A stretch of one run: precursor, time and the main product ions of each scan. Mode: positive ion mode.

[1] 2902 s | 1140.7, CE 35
1010.5 [3]; 1011.6 [2]; 1054.8 [2]; 1081.6 [100]; 1082.7 [47]; 1083.6 [20]; 1084.7 [4]; 1121.6 [33]; 1122.6 [19]; 1123.7 [7]; 1124.7 [3]

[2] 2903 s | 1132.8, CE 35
665.2 [3]; 1043.5 [4]; 1083.6 [2]; 1101.4 [100]; 1102.5 [5]

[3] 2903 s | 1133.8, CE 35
665.3 [2]; 1043.4 [4]; 1101.5 [100]; 1102.5 [58]

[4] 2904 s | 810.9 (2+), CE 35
666.0 [19]; 666.6 [17]; 671.4 [7]; 679.8 [44]; 680.5 [58]; 681.5 [5]; 722.6 [27]; 727.6 [8]; 736.4 [100]; 737.2 [78]; 738.1 [8]; 788.1 [27]; 788.9 [10]; 793.7 [14]; 994.5 [9]; 1065.5 [9]; 1066.5 [7]; 1164.5 [31]; 1165.6 [22]; 1166.5 [10]; 1221.6 [8]; 1222.6 [12]

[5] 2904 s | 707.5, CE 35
317.3 [7]; 485.5 [2]; 577.6 [4]; 595.5 [100]; 596.6 [21]; 613.5 [2]

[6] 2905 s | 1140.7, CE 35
1010.6 [5]; 1011.8 [3]; 1053.7 [4]; 1054.7 [2]; 1081.7 [100]; 1082.7 [59]; 1083.7 [24]; 1084.7 [5]; 1111.7 [3]; 1121.7 [44]; 1122.7 [21]; 1123.7 [10]

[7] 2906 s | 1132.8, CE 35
665.3 [3]; 1043.5 [5]; 1083.8 [3]; 1100.8 [5]; 1101.5 [100]; 1102.5 [6]

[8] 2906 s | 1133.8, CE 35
1043.4 [2]; 1044.6 [2]; 1101.5 [100]; 1102.6 [49]

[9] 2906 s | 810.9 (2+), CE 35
666.1 [18]; 679.3 [4]; 680.1 [55]; 681.1 [20]; 682.6 [3]; 722.7 [14]; 727.9 [6]; 736.6 [100]; 737.6 [23]; 787.9 [13]; 788.7 [12]; 793.1 [7]; 793.9 [5]; 994.6 [4]; 1065.5 [8]; 1066.6 [4]; 1164.5 [12]; 1165.6 [6]; 1166.5 [6]; 1221.7 [13]; 1222.6 [7]; 1223.7 [4]

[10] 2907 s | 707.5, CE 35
317.4 [5]; 559.6 [2]; 577.4 [3]; 595.5 [100]; 596.7 [24]; 613.9 [2]

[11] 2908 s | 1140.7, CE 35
1010.5 [4]; 1011.5 [3]; 1053.7 [4]; 1054.7 [3]; 1081.6 [100]; 1082.6 [55]; 1083.6 [20]; 1084.7 [6]; 1111.6 [4]; 1121.7 [39]; 1122.6 [21]; 1123.6 [8]; 1124.7 [3]

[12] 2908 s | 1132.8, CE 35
1043.6 [3]; 1083.4 [3]; 1101.4 [100]; 1102.7 [3]

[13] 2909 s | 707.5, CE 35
317.2 [4]; 577.7 [3]; 595.5 [100]; 596.6 [26]; 613.6 [4]

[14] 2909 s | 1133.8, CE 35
1043.5 [4]; 1101.4 [100]; 1102.5 [49]

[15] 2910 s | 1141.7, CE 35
1010.4 [3]; 1011.5 [2]; 1053.7 [4]; 1081.6 [100]; 1082.7 [56]; 1083.6 [26]; 1084.7 [7]; 1111.4 [2]; 1112.8 [2]; 1121.7 [34]; 1122.6 [25]; 1123.6 [10]; 1124.7 [2]

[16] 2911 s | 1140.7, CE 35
1010.6 [4]; 1011.6 [2]; 1053.5 [3]; 1081.6 [100]; 1082.7 [56]; 1083.7 [21]; 1084.7 [6]; 1111.7 [3]; 1121.6 [34]; 1122.6 [24]; 1123.7 [11]; 1124.7 [2]

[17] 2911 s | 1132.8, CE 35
1043.5 [3]; 1083.9 [3]; 1101.4 [100]; 1102.4 [4]

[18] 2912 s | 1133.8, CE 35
1101.5 [100]; 1102.6 [41]

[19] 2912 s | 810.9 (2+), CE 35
666.1 [20]; 680.1 [59]; 681.1 [12]; 722.6 [18]; 723.5 [4]; 727.8 [7]; 728.6 [3]; 736.6 [100]; 737.5 [22]; 764.5 [2]; 788.2 [19]; 793.3 [9]; 794.0 [4]; 794.8 [2]; 994.6 [3]; 1065.6 [8]; 1066.7 [5]; 1164.5 [20]; 1165.6 [14]; 1166.5 [2]; 1221.6 [14]; 1222.6 [6]

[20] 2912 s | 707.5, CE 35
317.3 [4]; 521.4 [3]; 577.6 [3]; 578.6 [3]; 595.5 [100]; 596.6 [27]

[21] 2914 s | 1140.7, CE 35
1010.5 [6]; 1011.7 [4]; 1053.6 [4]; 1054.8 [3]; 1081.6 [100]; 1082.7 [53]; 1083.6 [21]; 1084.6 [5]; 1121.7 [41]; 1122.7 [26]; 1123.7 [7]; 1124.9 [2]

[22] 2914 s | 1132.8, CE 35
665.2 [4]; 1043.6 [4]; 1101.5 [100]; 1102.7 [4]

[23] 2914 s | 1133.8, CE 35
1043.3 [3]; 1101.4 [100]; 1102.5 [44]

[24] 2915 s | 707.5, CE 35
317.2 [4]; 595.5 [100]; 596.6 [20]

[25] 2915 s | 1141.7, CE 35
1010.7 [4]; 1011.6 [3]; 1053.7 [4]; 1081.0 [5]; 1081.6 [100]; 1082.7 [67]; 1083.6 [27]; 1084.7 [7]; 1111.7 [4]; 1112.7 [3]; 1121.7 [44]; 1122.7 [26]; 1123.7 [10]; 1124.8 [4]

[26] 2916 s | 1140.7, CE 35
1010.5 [4]; 1011.6 [2]; 1053.6 [5]; 1054.7 [3]; 1081.6 [100]; 1082.7 [54]; 1083.6 [23]; 1084.7 [8]; 1111.8 [3]; 1121.6 [40]; 1122.7 [24]; 1123.7 [6]; 1124.8 [2]

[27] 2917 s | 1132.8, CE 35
665.3 [3]; 1043.6 [3]; 1101.4 [100]; 1102.5 [4]

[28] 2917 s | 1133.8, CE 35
665.3 [3]; 1043.4 [3]; 1101.4 [100]; 1102.5 [49]

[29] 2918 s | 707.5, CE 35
317.2 [3]; 333.4 [3]; 521.6 [2]; 577.7 [3]; 595.5 [100]; 596.6 [26]; 614.6 [3]

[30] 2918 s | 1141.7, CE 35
1010.6 [4]; 1011.7 [3]; 1053.6 [4]; 1081.6 [100]; 1082.7 [66]; 1083.7 [31]; 1084.8 [6]; 1111.6 [4]; 1121.7 [40]; 1122.7 [22]; 1123.7 [13]; 1124.7 [2]

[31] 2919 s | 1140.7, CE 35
1010.6 [5]; 1011.6 [3]; 1053.6 [4]; 1054.7 [2]; 1081.6 [100]; 1082.6 [55]; 1083.7 [21]; 1084.8 [7]; 1111.7 [3]; 1121.7 [42]; 1122.7 [26]; 1123.7 [8]; 1124.8 [3]

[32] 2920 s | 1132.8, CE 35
665.4 [4]; 892.5 [2]; 1043.5 [3]; 1101.5 [100]; 1102.6 [6]

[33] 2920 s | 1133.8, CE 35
665.4 [3]; 666.5 [3]; 1043.7 [4]; 1044.6 [2]; 1101.5 [100]; 1102.5 [51]

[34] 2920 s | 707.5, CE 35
317.3 [4]; 521.6 [2]; 595.5 [100]; 596.6 [18]

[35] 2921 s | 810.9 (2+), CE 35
666.2 [19]; 667.0 [5]; 671.7 [5]; 679.9 [71]; 680.7 [65]; 722.3 [16]; 723.2 [16]; 727.7 [14]; 736.4 [75]; 737.1 [100]; 738.0 [10]; 788.1 [26]; 792.7 [6]; 793.7 [13]; 994.4 [8]; 995.6 [5]; 1065.6 [11]; 1164.6 [33]; 1165.6 [15]; 1221.6 [15]; 1222.6 [8]; 1223.6 [6]

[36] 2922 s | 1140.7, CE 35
1010.7 [3]; 1053.6 [5]; 1081.7 [100]; 1082.7 [61]; 1083.7 [24]; 1084.7 [7]; 1111.7 [3]; 1121.6 [40]; 1122.7 [21]; 1123.7 [8]

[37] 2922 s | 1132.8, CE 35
665.5 [5]; 1043.4 [6]; 1101.4 [100]; 1102.6 [6]

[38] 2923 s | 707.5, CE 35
317.3 [4]; 521.4 [4]; 595.5 [100]; 596.5 [22]; 689.6 [2]

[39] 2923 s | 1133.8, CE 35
1043.5 [3]; 1101.5 [100]; 1102.5 [45]

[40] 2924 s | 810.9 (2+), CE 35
308.3 [4]; 666.2 [14]; 680.1 [49]; 681.1 [9]; 714.2 [3]; 722.6 [16]; 723.5 [5]; 727.6 [4]; 736.1 [8]; 736.8 [100]; 738.0 [4]; 788.0 [6]; 788.7 [8]; 793.2 [6]; 994.6 [4]; 1065.6 [9]; 1066.6 [3]; 1164.6 [21]; 1165.4 [7]; 1166.6 [4]; 1221.7 [8]; 1222.6 [4]

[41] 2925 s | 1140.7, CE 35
914.6 [2]; 1010.7 [4]; 1053.7 [3]; 1054.7 [3]; 1081.6 [100]; 1082.6 [50]; 1083.6 [23]; 1084.6 [6]; 1111.7 [4]; 1112.8 [3]; 1121.7 [37]; 1122.6 [20]; 1123.7 [8]; 1124.8 [2]

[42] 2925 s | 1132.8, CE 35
665.3 [3]; 1043.4 [4]; 1101.5 [100]; 1102.5 [5]

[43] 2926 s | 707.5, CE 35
317.3 [4]; 337.3 [2]; 577.6 [2]; 595.5 [100]; 596.6 [25]

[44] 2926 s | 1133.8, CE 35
1043.6 [3]; 1084.6 [2]; 1101.5 [100]; 1102.5 [47]

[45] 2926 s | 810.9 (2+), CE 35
666.2 [23]; 667.2 [8]; 680.1 [100]; 681.1 [26]; 682.5 [5]; 722.6 [27]; 723.6 [6]; 728.3 [9]; 736.4 [99]; 737.1 [100]; 738.0 [12]; 788.1 [23]; 789.1 [11]; 793.2 [10]; 794.1 [11]; 1065.6 [12]; 1066.5 [10]; 1164.6 [30]; 1165.5 [17]; 1166.5 [5]; 1221.6 [14]; 1222.6 [9]

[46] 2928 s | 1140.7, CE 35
1010.6 [4]; 1011.7 [4]; 1053.5 [4]; 1054.7 [3]; 1081.1 [6]; 1081.7 [100]; 1082.7 [57]; 1083.6 [23]; 1084.7 [6]; 1111.6 [2]; 1112.6 [2]; 1121.7 [40]; 1122.7 [23]; 1123.7 [8]

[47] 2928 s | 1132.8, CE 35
665.4 [3]; 1043.3 [5]; 1101.5 [100]; 1102.5 [4]

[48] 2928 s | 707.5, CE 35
317.3 [4]; 577.5 [2]; 595.5 [100]; 596.5 [23]

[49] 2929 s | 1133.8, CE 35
1043.6 [4]; 1101.5 [100]; 1102.5 [54]

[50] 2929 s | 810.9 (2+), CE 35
308.3 [7]; 666.1 [23]; 666.9 [10]; 680.1 [73]; 681.2 [17]; 722.4 [17]; 723.1 [14]; 727.8 [7]; 736.4 [75]; 737.1 [100]; 738.0 [6]; 787.9 [19]; 788.5 [10]; 789.1 [5]; 793.2 [10]; 994.6 [9]; 1065.5 [15]; 1066.7 [8]; 1164.5 [27]; 1165.6 [17]; 1221.7 [10]; 1222.6 [10]

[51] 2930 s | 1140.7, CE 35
1010.7 [6]; 1011.6 [3]; 1053.7 [4]; 1054.8 [3]; 1081.6 [100]; 1082.7 [56]; 1083.7 [20]; 1084.7 [6]; 1111.7 [3]; 1121.7 [37]; 1122.7 [20]; 1123.7 [7]; 1124.6 [3]

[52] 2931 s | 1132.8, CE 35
665.4 [2]; 1043.3 [4]; 1101.4 [100]; 1102.5 [2]

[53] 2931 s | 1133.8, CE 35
1101.5 [100]; 1102.4 [47]

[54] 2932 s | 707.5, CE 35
317.4 [4]; 521.6 [2]; 577.7 [4]; 595.6 [100]; 596.6 [29]

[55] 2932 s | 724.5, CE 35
595.4 [100]; 596.5 [6]; 707.3 [28]

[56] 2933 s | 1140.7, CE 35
879.5 [3]; 1010.6 [4]; 1011.6 [2]; 1053.7 [4]; 1081.6 [100]; 1082.6 [63]; 1083.7 [19]; 1084.7 [5]; 1111.9 [2]; 1121.6 [36]; 1122.7 [22]; 1123.7 [10]; 1124.8 [4]

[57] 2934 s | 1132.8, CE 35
665.3 [3]; 1043.5 [6]; 1101.5 [100]; 1102.5 [4]

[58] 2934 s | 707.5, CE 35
317.5 [2]; 595.5 [100]; 596.6 [24]; 689.5 [2]

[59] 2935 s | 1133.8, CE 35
1044.2 [3]; 1101.5 [100]; 1102.5 [47]

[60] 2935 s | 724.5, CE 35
317.3 [2]; 595.5 [100]; 596.6 [7]; 707.5 [18]

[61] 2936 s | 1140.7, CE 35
1010.7 [5]; 1011.6 [2]; 1053.6 [4]; 1054.7 [2]; 1081.6 [100]; 1082.7 [52]; 1083.7 [23]; 1084.7 [5]; 1111.5 [2]; 1121.7 [43]; 1122.7 [19]; 1123.7 [10]

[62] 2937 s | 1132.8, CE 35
665.4 [3]; 1043.4 [5]; 1083.5 [2]; 1101.4 [100]; 1102.4 [4]

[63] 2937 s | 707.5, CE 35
317.3 [3]; 577.6 [4]; 595.5 [100]; 596.6 [20]

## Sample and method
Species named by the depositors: Solanum melongena
MS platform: LTQ-FT (Thermo Fisher Scientific)
Run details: organism: Solanum melongena; tissue: fruit; cultivar: Senryounigou
Project: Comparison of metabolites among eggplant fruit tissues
